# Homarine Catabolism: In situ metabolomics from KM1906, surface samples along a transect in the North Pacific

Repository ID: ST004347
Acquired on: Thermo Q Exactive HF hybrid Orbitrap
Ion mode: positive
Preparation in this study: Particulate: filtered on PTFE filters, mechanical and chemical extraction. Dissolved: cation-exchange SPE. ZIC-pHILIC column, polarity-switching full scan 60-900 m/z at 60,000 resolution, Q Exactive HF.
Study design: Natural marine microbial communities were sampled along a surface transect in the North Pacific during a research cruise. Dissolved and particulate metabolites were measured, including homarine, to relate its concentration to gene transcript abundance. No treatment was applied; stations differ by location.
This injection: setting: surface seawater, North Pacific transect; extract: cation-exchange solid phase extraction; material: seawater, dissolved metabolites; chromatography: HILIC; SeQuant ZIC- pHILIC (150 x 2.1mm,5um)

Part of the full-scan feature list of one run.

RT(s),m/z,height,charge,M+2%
10,363.088,1.1e5,-,-
11,84.064,1.2e5,-,-
12,194.085,3.3e5,-,-
16,87.092,1.3e6,-,-
16,341.104,8.5e5,-,-
16,64.017,2.0e5,-,-
16,84.064,2.0e5,-,-
20,296.046,4.2e6,-,-
21,286.118,1.9e5,-,-
22,269.035,3.6e5,1,-
23,100.076,3.6e5,-,-
25,130.159,4.7e5,-,-
25,95.025,1.5e5,-,-
33,95.025,1.7e5,-,-
43,297.050,1.8e5,-,-
52,95.061,1.3e5,-,-
53,100.076,3.6e5,-,-
53,75.101,2.9e5,-,-
60,75.101,2.8e5,-,-
61,112.076,2.1e5,-,-
61,98.097,2.1e5,-,-
61,100.113,1.5e5,-,-
62,125.071,2.3e5,-,-
77,75.100,2.5e5,-,-
77,95.025,1.4e5,-,-
81,95.025,1.4e5,-,-
91,460.270,6.7e5,1,5
91,432.239,6.0e5,1,5
91,415.212,3.7e5,1,4
94,236.113,4.2e5,1,-
94,159.065,1.6e5,-,-
95,234.077,3.0e5,-,-
95,309.041,1.5e5,-,-
96,259.148,2.2e6,1,1
98,284.186,2.8e5,1,-
98,367.094,2.1e5,-,-
98,101.060,1.3e5,-,-
99,163.076,7.2e5,1,-
99,239.128,5.6e5,1,-
99,119.069,2.1e5,-,-
100,199.181,1.5e6,1,-
100,228.069,4.5e5,1,5
100,224.186,1.8e5,1,-
100,272.970,1.4e5,-,-
100,173.081,1.1e5,-,-
100,95.050,9.6e4,-,-
101,217.107,5.0e5,1,-
101,207.159,3.2e5,1,-
101,273.127,3.1e5,1,-
101,234.134,2.1e5,-,-
101,114.111,2.0e5,-,-
101,245.096,1.3e5,-,-
102,149.060,1.3e6,1,-
102,211.097,5.9e5,-,-
102,251.186,4.8e5,1,-
102,89.060,3.4e5,-,-
102,105.034,3.2e5,1,-
102,256.155,2.6e5,1,-
102,130.087,2.5e5,-,-
103,163.133,9.3e6,1,-
103,180.160,3.0e6,1,-
103,107.071,8.7e5,1,-
103,208.191,3.1e5,-,-
103,228.123,1.4e5,-,-
103,144.138,1.1e5,-,-
104,210.059,1.3e5,-,-
104,300.217,1.1e5,-,-
104,170.027,1.0e5,-,-
104,191.128,9.9e4,-,-
105,212.074,1.8e5,-,-
105,204.102,1.6e5,1,-
105,362.170,1.5e5,1,-
106,171.149,6.3e6,1,-
106,275.143,6.6e5,1,-
106,230.085,3.5e5,1,-
106,213.160,1.8e5,-,-
106,73.066,1.5e5,-,-
107,196.170,6.5e6,1,-
107,198.186,2.9e6,1,-
107,89.108,2.9e5,-,-
107,149.118,1.8e5,-,-
107,183.102,1.2e5,-,-
107,246.170,1.1e5,-,-
109,194.154,7.9e5,1,-
109,225.196,3.2e5,1,-
109,179.064,2.1e5,-,-
109,172.133,1.5e5,-,-
109,156.139,1.2e5,-,-
109,109.102,1.1e5,-,-
110,184.170,2.8e7,1,1
110,193.144,5.9e5,1,-
110,210.170,3.1e5,-,-
110,142.123,2.1e5,-,-
110,229.228,1.7e5,1,-
110,432.281,1.3e5,1,-
110,238.201,1.2e5,-,-
112,135.102,3.9e5,-,-
112,388.255,3.1e5,1,-
112,134.090,1.4e5,-,-
112,286.118,1.1e5,-,-
113,84.064,1.8e5,-,-
113,347.243,1.7e5,-,-
113,172.076,1.5e5,-,-
114,344.228,3.8e5,1,7
114,198.149,1.1e5,-,-
115,195.092,3.3e5,1,-
116,166.086,2.3e6,1,-
117,300.202,3.4e5,1,-
117,283.175,1.4e5,-,-
117,345.169,1.0e5,-,-
118,126.092,1.1e5,-,-
119,114.111,2.0e5,-,-
119,167.107,1.7e5,-,-
119,112.062,1.0e5,-,-
120,151.092,1.6e5,-,-
120,248.186,1.6e5,-,-
121,256.176,2.8e5,1,-
121,185.117,1.1e5,-,-
122,239.149,5.3e5,1,-
123,100.076,1.6e6,-,-
123,211.087,3.3e5,-,-
123,244.191,2.4e5,1,-
123,138.092,1.7e5,-,-
124,289.249,1.5e5,1,-
124,207.092,1.2e5,-,-
125,152.128,4.0e5,-,-
125,135.102,3.2e5,-,-
125,226.180,2.4e5,1,-
125,117.091,1.2e5,-,-
125,183.056,1.1e5,-,-
126,190.050,1.8e6,1,-
126,172.039,3.2e5,1,-
126,158.071,1.1e5,-,-
126,196.087,1.0e5,-,-
127,114.092,9.1e6,1,-
127,112.076,2.3e5,-,-
127,155.118,9.7e4,-,-
128,195.123,1.2e6,1,-
128,250.087,3.9e5,1,-
128,157.076,3.1e5,1,-
128,212.149,2.3e5,-,-
128,160.076,1.9e5,1,-
128,103.087,1.5e5,-,-
128,286.012,1.4e5,-,-
128,244.986,1.3e5,-,-
128,145.076,1.0e5,-,-
128,95.025,1.6e5,-,-
128,268.062,1.5e5,-,-
128,289.122,1.3e5,-,-
129,536.210,2.6e5,-,-
129,181.076,2.5e5,1,-
129,291.138,1.7e5,-,-
129,520.356,1.1e5,1,-
129,513.134,9.9e4,1,-
130,135.097,5.9e5,1,-
130,302.196,2.1e5,1,-
130,219.057,1.4e5,-,-
131,131.061,6.6e5,1,-
131,181.026,1.4e5,-,-
131,264.066,1.3e5,-,-
131,490.058,1.0e5,-,-
132,138.055,2.1e5,-,-
132,200.165,1.2e5,-,-
132,212.165,1.2e5,-,-
132,182.154,1.1e5,-,-
133,146.060,2.9e6,1,-
133,227.176,4.9e5,1,-
133,266.081,2.6e5,1,-
133,202.180,2.6e5,1,-
133,172.076,2.3e5,-,-
133,151.092,1.5e5,-,-
134,239.082,1.7e6,1,-
134,224.071,1.7e6,1,-
134,223.971,6.6e5,1,92
134,198.055,5.6e5,1,-
134,171.055,3.5e5,1,-
134,154.050,3.0e5,-,-
134,251.082,2.5e5,1,-
134,158.118,2.5e5,-,-
134,241.060,2.1e5,-,-
134,169.102,2.0e5,-,-
134,267.961,1.9e5,-,-
134,98.061,1.7e5,-,-
134,269.959,1.5e5,1,-
134,206.045,1.3e5,-,-
134,170.118,1.3e5,-,-
135,247.167,5.9e6,1,-
135,124.087,2.8e6,1,-
135,214.050,1.8e6,1,-
135,151.097,1.8e6,1,3
135,200.071,1.7e6,1,-
135,168.123,1.1e6,-,-
135,284.197,1.1e6,1,-
135,226.050,8.5e5,1,-
135,188.071,8.4e5,1,-
135,197.071,7.0e5,1,-
135,110.061,5.9e5,1,-
135,223.087,5.2e5,1,-
135,173.071,3.9e5,-,-
135,88.040,3.8e5,-,-
135,150.076,3.2e5,-,-
135,225.066,2.7e5,-,-
135,202.087,2.7e5,-,-
135,161.071,2.6e5,1,-
135,213.066,2.4e5,-,-
135,201.066,2.2e5,-,-
135,198.149,2.1e5,-,-
135,165.114,2.1e5,-,-
135,216.066,2.0e5,-,-
135,216.160,1.6e5,-,-
135,242.045,1.5e5,-,-
135,206.140,1.3e5,-,-
135,186.113,1.3e5,-,-
135,89.060,1.1e5,-,-
135,248.164,1.1e5,-,-
135,180.102,1.1e5,-,-
135,156.102,1.1e5,-,-
135,230.248,9.9e4,-,-
135,166.098,9.9e4,-,-
136,174.055,1.4e7,1,-
136,239.139,1.4e6,1,-
136,119.061,1.4e6,1,-
136,144.102,3.0e5,-,-
136,261.121,1.2e5,-,-
136,101.080,1.0e5,-,-
137,98.072,1.6e5,-,-
138,141.114,1.3e5,-,-
139,89.108,3.2e5,-,-
139,225.208,1.5e5,1,-
140,125.071,4.5e5,1,-
140,189.066,1.5e5,1,-
141,62.061,3.5e5,-,-
145,170.071,1.2e5,-,-
147,128.954,6.3e5,-,-
147,163.050,1.6e5,1,-
148,89.072,2.0e5,-,-
149,122.024,4.7e5,1,-
149,141.038,1.5e5,-,-
150,62.983,1.5e5,-,-
153,140.034,2.3e6,-,-
153,146.060,1.5e6,1,-
153,144.982,4.4e5,1,48
154,147.055,2.1e6,-,-
154,187.050,2.7e5,-,-
157,148.059,1.8e5,-,-
160,85.077,1.1e5,-,-
163,131.118,3.5e5,-,-
163,138.055,3.4e5,-,-
164,97.040,6.5e5,1,-
165,96.045,3.8e6,1,1
171,130.087,2.2e5,-,-
173,359.243,1.3e5,-,-
174,182.165,2.0e5,-,-
174,131.076,1.0e5,-,-
176,175.039,3.7e5,1,-
176,75.101,2.7e5,-,-
176,96.056,9.9e4,-,-
177,120.056,5.1e5,1,-
177,112.062,2.8e5,-,-
177,95.061,1.7e5,-,-
178,100.076,3.0e5,-,-
178,216.066,1.2e5,-,-
179,131.118,3.3e5,-,-
179,112.076,1.7e5,-,-
179,314.185,1.3e5,-,-
194,190.050,1.7e5,-,-
208,135.056,1.0e5,-,-
212,184.181,1.1e5,-,-
213,269.035,3.5e5,-,-
213,131.118,2.9e5,-,-
216,98.061,1.1e5,-,-
218,75.056,1.2e5,-,-
220,122.024,4.6e5,1,-
220,98.061,1.2e5,-,-
221,140.034,6.1e5,-,-
221,131.118,2.7e5,-,-
223,112.062,2.4e5,-,-
225,116.071,2.6e6,1,-
225,173.071,2.2e5,1,-
229,98.061,1.4e5,-,-
229,161.005,1.3e5,-,-
229,272.970,1.3e5,-,-
231,110.061,2.6e5,1,-
231,95.025,1.7e5,-,-
231,121.040,1.5e5,-,-
233,100.076,2.1e5,-,-
233,97.040,1.9e5,-,-
246,124.040,8.2e6,1,-
250,84.064,1.8e5,-,-
251,141.114,9.6e4,-,-
254,95.025,1.7e5,-,-
255,131.118,2.7e5,-,-
263,131.118,2.9e5,-,-
264,99.056,1.0e5,-,-
267,297.050,1.8e5,-,-
268,112.062,2.0e5,-,-
270,100.076,2.1e5,-,-
270,383.153,1.3e5,-,-
270,189.066,1.2e5,-,-
274,75.101,2.5e5,-,-
275,116.107,4.4e5,1,-
279,85.052,4.9e5,-,-
280,139.050,1.6e5,-,-
282,172.039,9.7e4,-,-
283,131.118,2.6e5,-,-
284,190.050,5.4e5,-,-
284,163.050,5.0e5,1,-
289,136.062,1.3e5,-,-
290,97.042,1.1e5,-,-
291,96.045,2.5e7,1,-
291,125.071,2.3e5,1,-
292,296.046,3.7e6,-,-
294,131.118,2.8e5,-,-
305,70.066,4.8e5,-,-
305,112.062,2.1e5,-,-
308,114.067,1.1e5,-,-
309,341.104,7.1e5,-,-
309,83.061,4.0e6,1,-
317,97.085,1.7e5,-,-
317,391.285,1.1e5,-,-
317,136.994,1.0e5,-,-
318,143.084,5.5e5,-,-
320,257.153,9.7e4,-,-
320,207.124,3.5e5,-,-
320,265.004,2.5e5,-,-
320,154.119,1.4e5,-,-
321,112.076,1.7e5,1,-
322,136.051,4.2e5,-,-
324,97.085,3.0e5,-,-
329,87.092,3.0e5,-,-
331,338.342,7.8e5,1,-
332,70.066,4.5e5,-,-
332,97.085,4.1e5,-,-
332,292.015,1.2e5,-,-
333,239.139,5.3e5,-,-
333,131.118,2.6e5,-,-
333,277.200,1.6e5,-,-
334,111.092,7.7e5,-,-
335,98.091,1.2e5,-,-
335,313.144,1.0e5,-,-
336,107.967,3.2e5,-,-
337,87.092,3.1e5,-,-
339,115.123,5.4e5,-,-
339,98.091,1.6e5,-,-
340,199.127,1.8e5,-,-
341,138.055,2.0e6,1,-
341,97.085,4.8e5,-,-
341,284.197,4.0e5,1,-
341,81.045,1.2e5,-,-
342,141.074,6.1e7,1,2
342,142.080,1.8e7,1,1
342,92.038,9.3e5,-,-
342,140.068,2.6e5,-,-
342,520.356,1.7e5,1,-
343,341.104,6.4e5,-,-
348,135.097,1.4e5,-,-
349,72.082,6.3e5,-,-
349,100.076,2.5e5,-,-
349,112.062,2.1e5,-,-
351,70.066,4.2e5,1,-
352,181.102,3.3e5,-,-
352,132.102,3.2e5,-,-
353,89.108,2.0e5,-,-
354,61.040,9.8e5,-,-
355,100.113,1.5e5,-,-
356,135.097,1.2e5,-,-
357,88.076,6.2e5,-,-
362,135.097,1.0e5,-,-
363,114.092,5.1e5,-,-
374,124.087,7.8e5,1,-
379,141.074,2.5e6,1,2
379,142.080,8.0e5,1,-
379,199.127,1.3e5,-,-
382,125.071,2.5e5,-,-
382,95.025,1.6e5,-,-
382,165.114,1.2e5,-,-
383,174.137,2.1e5,-,-
383,128.131,1.1e5,-,-
386,248.170,1.7e5,-,-
391,114.111,1.2e5,-,-
391,112.062,9.9e4,-,-
392,163.050,2.8e5,1,-
393,247.167,1.3e6,-,-
393,116.107,2.5e5,-,-
393,75.101,2.2e5,-,-
394,87.092,2.7e5,-,-
394,125.071,2.5e5,-,-
396,137.046,1.3e5,-,-
401,95.025,1.5e5,-,-
404,102.128,1.6e5,-,-
404,99.056,1.1e5,-,-
405,141.074,1.8e5,-,-
405,62.983,1.4e5,-,-
411,190.050,1.1e5,-,-
413,95.025,1.5e5,-,-
416,89.108,2.4e5,1,-
419,127.073,1.4e5,-,-
421,76.076,2.2e6,1,-
423,116.107,2.1e5,-,-
423,118.052,1.2e5,-,-
